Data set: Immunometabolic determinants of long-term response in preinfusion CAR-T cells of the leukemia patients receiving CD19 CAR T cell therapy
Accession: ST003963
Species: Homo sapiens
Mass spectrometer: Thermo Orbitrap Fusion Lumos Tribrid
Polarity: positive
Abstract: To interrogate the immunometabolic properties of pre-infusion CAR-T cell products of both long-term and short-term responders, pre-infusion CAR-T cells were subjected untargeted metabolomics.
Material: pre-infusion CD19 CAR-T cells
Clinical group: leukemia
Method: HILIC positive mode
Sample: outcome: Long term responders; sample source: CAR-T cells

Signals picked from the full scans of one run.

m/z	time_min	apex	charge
130.159	6.38	9.2e5	-
385.047	6.38	9.0e5	-
100.087	6.38	7.0e5	-
406.116	6.38	6.3e5	1
140.118	6.38	5.8e5	-
106.086	6.38	4.7e5	-
186.160	6.38	2.3e5	-
486.056	6.38	1.3e5	-
329.157	6.38	1.2e5	-
572.131	6.38	1.1e5	-
173.078	6.38	1.0e5	-
398.071	6.39	5.2e5	1
112.062	6.39	3.4e5	-
376.089	6.39	3.1e5	-
414.135	6.39	2.5e5	1
176.066	6.39	1.8e5	-
178.285	6.39	1.5e5	-
354.107	6.39	1.2e5	-
274.274	6.39	9.5e4	-
292.012	6.40	1.2e5	-
268.998	6.43	9.0e5	1
214.045	6.43	8.7e5	1
232.056	6.43	7.7e5	-
290.014	6.43	3.1e5	-
317.033	6.43	3.0e5	-
314.059	6.43	2.2e5	-
419.140	6.43	2.1e5	1
301.034	6.43	2.0e5	-
268.032	6.43	1.8e5	-
227.050	6.43	1.5e5	-
302.940	6.43	1.0e5	-
106.086	6.44	4.4e5	-
262.982	6.44	2.2e5	-
280.954	6.44	1.4e5	-
217.105	6.45	2.9e5	-
441.122	6.45	2.6e5	-
295.051	6.45	1.0e5	-
131.118	6.46	7.7e5	-
347.973	6.46	1.2e5	-
371.973	6.46	1.1e5	-
97.076	6.47	3.8e5	-
331.981	6.47	2.0e5	-
122.081	6.48	6.3e5	-
106.086	6.48	5.0e5	-
180.979	6.48	1.8e5	-
140.002	6.49	6.5e5	-
83.060	6.49	6.5e5	1
181.029	6.49	5.5e5	1
157.975	6.49	2.2e5	-
139.988	6.49	2.2e5	-
194.118	6.49	1.9e5	-
281.054	6.49	1.2e5	-
248.030	6.50	3.4e5	-
167.048	6.50	3.0e5	-
158.012	6.50	2.2e5	-
235.005	6.50	2.2e5	-
84.911	6.50	1.8e5	-
96.922	6.50	1.4e5	-
200.023	6.50	1.4e5	-
150.058	6.50	1.3e5	-
165.051	6.50	1.3e5	-
175.985	6.50	1.1e5	-
330.033	6.50	1.1e5	-
225.207	6.50	1.0e5	-
131.118	6.51	8.3e5	-
112.896	6.51	5.3e5	-
157.097	6.51	3.9e5	-
213.023	6.51	3.3e5	-
220.953	6.51	1.3e5	-
182.997	6.51	1.2e5	-
202.969	6.52	3.9e5	-
250.979	6.52	3.7e5	-
284.972	6.52	1.8e5	-
346.007	6.52	1.5e5	-
205.004	6.52	1.3e5	-
300.947	6.53	9.1e5	-
233.079	6.53	3.6e5	-
120.966	6.53	2.1e5	-
348.956	6.53	1.8e5	-
375.098	6.53	1.1e6	-
446.136	6.53	6.7e5	-
158.040	6.53	3.0e5	-
345.131	6.53	1.7e5	-
294.873	6.53	1.5e5	-
189.052	6.53	1.2e5	-
446.933	6.53	1.2e5	-
190.003	6.53	1.1e5	-
266.002	6.53	1.1e5	-
264.004	6.54	7.1e5	-
361.981	6.54	5.7e5	-
198.971	6.54	5.3e5	-
312.902	6.54	4.8e5	-
232.811	6.54	4.1e5	-
294.930	6.54	3.8e5	-
139.915	6.54	3.8e5	-
178.286	6.54	3.5e5	-
237.892	6.54	3.4e5	-
268.951	6.54	3.3e5	-
402.098	6.54	3.1e5	-
459.958	6.54	2.8e5	-
335.869	6.54	2.6e5	-
410.879	6.54	2.3e5	-
496.900	6.54	2.3e5	-
243.002	6.54	2.0e5	-
292.876	6.54	1.9e5	-
484.794	6.54	1.8e5	-
594.877	6.54	1.8e5	-
386.817	6.54	1.8e5	-
582.771	6.54	1.8e5	-
464.905	6.54	1.6e5	-
433.846	6.54	1.6e5	-
544.761	6.54	1.3e5	-
562.882	6.54	1.2e5	-
363.979	6.54	1.0e5	-
242.961	6.54	9.6e4	-
190.912	6.54	9.4e4	-
364.930	6.55	8.6e5	-
114.893	6.55	6.8e5	-
392.906	6.55	5.2e5	-
504.804	6.55	4.3e5	-
462.907	6.55	4.1e5	-
602.781	6.55	3.7e5	-
178.873	6.55	3.1e5	-
470.806	6.55	2.7e5	-
560.884	6.55	2.4e5	-
366.928	6.55	2.4e5	-
230.995	6.55	1.9e5	-
330.788	6.55	1.9e5	-
210.873	6.55	1.8e5	-
320.916	6.55	1.8e5	-
212.852	6.55	1.7e5	-
418.894	6.55	1.7e5	-
166.951	6.55	1.6e5	-
428.765	6.55	1.5e5	-
658.861	6.55	1.5e5	-
557.934	6.55	1.4e5	-
109.917	6.55	1.3e5	-
666.760	6.55	1.3e5	-
531.824	6.55	1.2e5	-
614.848	6.55	1.2e5	-
472.804	6.55	1.1e5	3
586.809	6.55	9.5e4	-
630.822	6.56	1.0e6	1
310.848	6.56	9.8e5	-
434.868	6.56	8.8e5	1
318.879	6.56	6.9e5	-
708.828	6.56	4.9e5	-
178.282	6.56	3.9e5	-
240.172	6.56	3.7e5	-
406.827	6.56	3.6e5	-
506.801	6.56	3.4e5	-
604.779	6.56	3.2e5	-
710.826	6.56	3.2e5	-
728.799	6.56	2.9e5	-
220.902	6.56	2.6e5	-
408.825	6.56	2.3e5	-
225.970	6.56	2.2e5	-
83.223	6.56	2.0e5	-
516.871	6.56	1.8e5	-
83.224	6.56	1.8e5	-
152.935	6.56	1.7e5	-
116.891	6.56	1.4e5	-
202.088	6.56	1.3e5	-
374.827	6.56	1.3e5	-
486.838	6.56	1.2e5	-
212.870	6.56	1.2e5	-
612.810	6.56	1.2e5	-
508.800	6.56	1.2e5	-
245.993	6.56	1.1e5	-
371.101	6.56	1.0e5	-
702.756	6.56	9.8e4	-
140.936	6.57	4.9e5	-
372.829	6.57	3.3e5	-
165.930	6.57	3.0e5	-
312.845	6.57	2.3e5	-
320.877	6.57	2.2e5	-
79.990	6.57	1.7e5	-
514.833	6.57	1.5e5	-
164.935	6.57	1.4e5	-
122.924	6.57	1.2e5	-
490.883	6.57	1.2e5	-
412.876	6.57	1.1e5	-
316.910	6.57	1.1e5	-
83.060	6.58	5.7e5	-
290.884	6.58	4.3e5	-
314.898	6.58	1.9e5	-
194.946	6.58	1.1e5	-
304.062	6.59	1.9e5	-
233.009	6.59	1.4e5	-
327.121	6.59	1.1e5	-
417.899	6.59	1.1e5	-
357.131	6.59	1.0e5	-
339.120	6.59	1.0e5	-
398.923	6.60	4.1e5	-
94.930	6.60	3.3e5	-
242.079	6.60	2.6e5	-
157.045	6.60	2.2e5	-
365.921	6.60	2.1e5	-
447.138	6.60	1.5e5	-
376.101	6.60	1.4e5	-
394.905	6.60	1.4e5	-
385.162	6.60	1.1e5	-
232.074	6.60	1.0e5	-
195.053	6.61	6.7e5	1
376.931	6.61	1.2e5	-
302.945	6.61	1.2e5	-
446.784	6.61	1.0e5	-
196.952	6.61	9.6e4	-
203.223	6.62	2.8e5	1
296.928	6.62	1.6e5	-
372.843	6.62	1.2e5	-
274.910	6.62	1.1e5	-
348.807	6.62	9.7e4	-
202.969	6.63	2.7e5	-
160.901	6.63	2.3e5	-
274.921	6.63	1.2e5	-
284.972	6.63	1.0e5	-
392.246	6.63	1.0e5	-
250.979	6.64	2.1e5	-
194.855	6.64	2.0e5	-
278.954	6.64	1.3e5	-
324.184	6.64	1.1e5	-
129.102	6.65	3.6e5	-
96.044	6.65	3.1e5	-
213.023	6.65	1.5e5	-
157.097	6.66	1.1e6	1
97.076	6.66	4.0e5	-
194.118	6.66	1.6e5	-
176.139	6.66	1.0e5	-
106.086	6.67	2.4e5	-
119.090	6.67	1.5e5	-
95.060	6.68	2.8e5	-
157.975	6.68	2.1e5	-
83.060	6.70	6.5e5	-
101.071	6.70	2.7e5	-
139.988	6.70	2.4e5	-
178.881	6.70	9.6e4	-
200.997	6.71	4.8e5	1
87.044	6.71	1.3e5	-
131.162	6.71	9.6e4	-
162.076	6.71	1.2e5	-
83.060	6.72	6.3e5	-
96.922	6.72	1.4e5	-
175.001	6.72	1.3e5	-
91.050	6.72	1.1e5	-
122.081	6.73	6.4e5	1
104.071	6.73	3.0e5	-
141.983	6.73	1.0e5	-
200.005	6.73	9.5e4	-
181.029	6.74	6.1e5	-
87.092	6.74	5.0e5	1
129.102	6.74	3.8e5	-
165.051	6.74	1.5e5	-
248.030	6.74	1.3e5	-
159.970	6.74	9.6e4	-
264.159	6.75	1.6e5	-
202.048	6.75	1.0e5	-
554.905	6.76	1.1e5	-
122.081	6.77	7.0e5	1
129.102	6.78	3.9e5	-
156.113	6.78	1.1e5	-
126.055	6.78	1.4e5	-
262.981	6.78	1.3e5	-
140.002	6.79	8.1e5	1
288.087	6.79	1.6e5	-
252.020	6.80	4.6e5	1
96.044	6.80	3.6e5	-
158.012	6.80	2.8e5	-
145.134	6.80	2.6e5	-
180.978	6.80	2.1e5	-
200.023	6.80	1.9e5	-
537.879	6.80	1.6e5	-
211.012	6.80	1.3e5	-
316.082	6.80	1.3e5	-
264.059	6.80	1.1e5	-
102.055	6.80	9.4e4	-
430.162	6.81	5.1e5	1
90.091	6.81	3.9e5	-
72.081	6.81	2.4e5	-
98.071	6.81	1.5e5	-
199.999	6.81	1.4e5	-
360.127	6.81	1.2e5	-
328.090	6.81	9.7e4	-
186.074	6.82	4.6e5	-
242.077	6.82	4.2e5	-
334.107	6.82	3.1e5	1
162.907	6.82	2.4e5	-
329.167	6.82	2.2e5	-
337.143	6.82	1.5e5	-
281.054	6.82	1.5e5	-
408.180	6.82	1.2e5	1
251.970	6.82	1.1e5	-
228.020	6.83	3.4e5	-
187.144	6.83	3.3e5	-
210.993	6.83	2.1e5	-
386.124	6.83	1.9e5	-
244.073	6.83	1.7e5	-
476.279	6.83	1.0e5	-
187.058	6.83	9.9e4	-
125.130	6.84	1.1e6	-
72.081	6.84	3.3e5	-
152.047	6.84	2.4e5	-
317.212	6.84	2.4e5	-
244.954	6.84	2.2e5	-
295.096	6.84	1.8e5	-
83.068	6.84	1.8e5	-
226.045	6.84	1.3e5	-
217.045	6.84	1.2e5	-
79.125	6.85	5.4e5	1
214.045	6.85	2.4e5	-
127.133	6.85	2.2e5	-
182.081	6.86	6.8e5	1
205.068	6.86	3.1e5	-
232.056	6.86	3.0e5	-
317.033	6.86	1.2e5	-
142.948	6.86	9.7e4	-
290.014	6.86	9.7e4	-
359.124	6.87	7.1e5	-
170.081	6.87	5.5e5	1
104.071	6.87	3.6e5	-
225.207	6.87	3.2e5	1
152.071	6.87	2.1e5	-
136.076	6.87	1.7e5	-
165.055	6.87	1.3e5	-
479.217	6.87	1.2e5	-
148.982	6.87	9.9e4	-
70.065	6.88	3.7e5	-
501.199	6.88	2.8e5	1
274.083	6.88	1.1e5	-
158.154	6.88	1.1e5	-
210.074	6.89	4.4e5	-
129.102	6.89	3.7e5	-
185.960	6.89	3.3e5	-
452.081	6.89	3.0e5	-
321.058	6.89	2.4e5	-
332.956	6.89	1.7e5	-
251.151	6.89	1.3e5	-
285.030	6.89	1.3e5	-
300.129	6.89	1.0e5	-
115.087	6.90	8.2e5	-
83.060	6.90	6.5e5	-
97.076	6.90	4.6e5	-
463.979	6.90	4.1e5	-
295.001	6.90	3.0e5	-
357.070	6.90	2.9e5	-
125.107	6.90	2.9e5	-
195.123	6.90	2.7e5	-
335.088	6.90	2.5e5	-
201.123	6.90	2.3e5	-
248.149	6.90	2.2e5	-
203.220	6.90	1.6e5	-
151.097	6.90	1.4e5	-
266.173	6.90	1.3e5	-
130.159	6.91	1.1e6	-
122.096	6.91	7.6e5	-
379.052	6.91	3.6e5	-
95.060	6.91	3.4e5	-
127.087	6.91	3.2e5	-
317.097	6.91	2.8e5	-
307.031	6.91	2.4e5	-
227.945	6.91	2.2e5	-
171.981	6.91	2.1e5	-
329.005	6.91	2.0e5	-
254.963	6.91	1.6e5	-
114.111	6.91	1.5e5	-
112.087	6.91	1.4e5	-
318.978	6.91	1.1e5	-
612.182	6.91	1.0e5	-
217.105	6.92	4.3e5	-
309.948	6.92	1.3e5	-
252.103	6.93	1.1e6	-
242.038	6.93	9.6e5	-
292.960	6.93	9.0e5	-
488.047	6.93	7.1e5	-
271.973	6.93	6.2e5	-
202.969	6.93	4.0e5	-
128.953	6.93	3.8e5	-
224.199	6.93	3.0e5	-
448.978	6.94	5.3e5	-
789.991	6.96	1.1e6	-
133.982	6.96	4.0e5	-
625.986	6.97	1.1e6	-
284.993	6.97	9.4e5	-
662.004	6.97	8.3e5	-
87.751	6.97	6.2e5	-
135.003	6.97	4.4e5	-
93.670	6.97	3.7e5	-
108.250	6.98	1.1e6	-
747.001	6.98	9.4e5	-
128.751	6.98	9.2e5	-
80.948	6.98	7.5e5	-
128.754	6.98	7.4e5	-
108.252	6.98	7.3e5	-
84.559	6.98	7.1e5	-
299.009	6.98	6.6e5	-
149.252	6.98	6.3e5	-
273.809	6.98	6.2e5	-
120.987	6.98	5.4e5	-
87.750	6.99	8.9e5	-
270.119	6.99	7.0e5	-
